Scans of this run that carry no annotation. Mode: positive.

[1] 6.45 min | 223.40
57.00:99 72.15:109 93.16:150 98.07:105 114.08:999 132.10:157 142.10:627 160.13:268 206.36:161 223.40:416

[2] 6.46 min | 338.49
173.54:368 192.26:186 260.39:274 288.41:999 306.44:750 320.47:331 338.49:305 338.53:295 338.57:225 338.58:249

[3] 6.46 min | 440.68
123.24:163 133.23:52 169.29:31 173.55:148 187.32:357 241.94:29 243.40:999 244.40:81 261.43:49 312.12:29

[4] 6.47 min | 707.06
85.11:36 91.13:28 173.54:52 290.50:68 382.64:999 383.64:240 544.86:487 545.86:169 707.00:28 707.07:861

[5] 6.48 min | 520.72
125.22:123 189.30:135 203.33:340 227.35:186 245.38:97 259.41:999 260.42:189 277.44:69 485.65:270 486.65:110

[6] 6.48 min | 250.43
59.11:63 108.15:116 122.18:68 126.14:78 136.21:63 152.26:72 173.54:131 192.33:273 193.28:144 220.35:999

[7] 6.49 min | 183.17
57.00:185 73.01:160 101.06:145 114.08:999 119.09:413 123.20:148 132.11:114 142.10:208 142.12:197 183.37:326

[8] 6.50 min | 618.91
97.20:28 125.22:66 153.24:27 189.30:64 203.33:221 227.35:114 245.38:58 259.41:999 260.42:160 277.44:193

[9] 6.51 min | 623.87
132.95:17 173.54:118 180.85:16 270.54:17 308.35:17 380.62:22 461.66:149 462.66:38 533.23:19 623.87:999

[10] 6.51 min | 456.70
100.21:38 139.25:111 173.54:75 173.55:41 185.30:120 203.33:167 241.38:508 242.39:66 259.41:999 260.41:118

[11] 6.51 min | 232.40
106.07:86 110.17:62 136.21:51 158.25:94 162.25:108 172.28:122 173.54:56 186.31:304 214.37:399 232.40:999

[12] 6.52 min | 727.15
95.11:370 145.21:217 147.19:999 173.54:223 173.55:116 191.26:298 235.33:135 674.06:143 675.06:108 727.16:148

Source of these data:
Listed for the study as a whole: Synechococcus, environmental samples
Mass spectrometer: Orbitrap ID-X
Study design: Interlaboratory comparison of LC-MS analysis of marine dissolved organic matter and algal extracts. Samples include algal extracts (A), a mixture (M), and dilutions/mixtures thereof, with blanks and QC mixes measured in triplicate in positive mode.
Method: Orbitrap ID-X, positive mode, MS2
Material: algal extract
Extract: PPL solid-phase extraction
Data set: DOM Interlab-LCMS 2021 - lab13
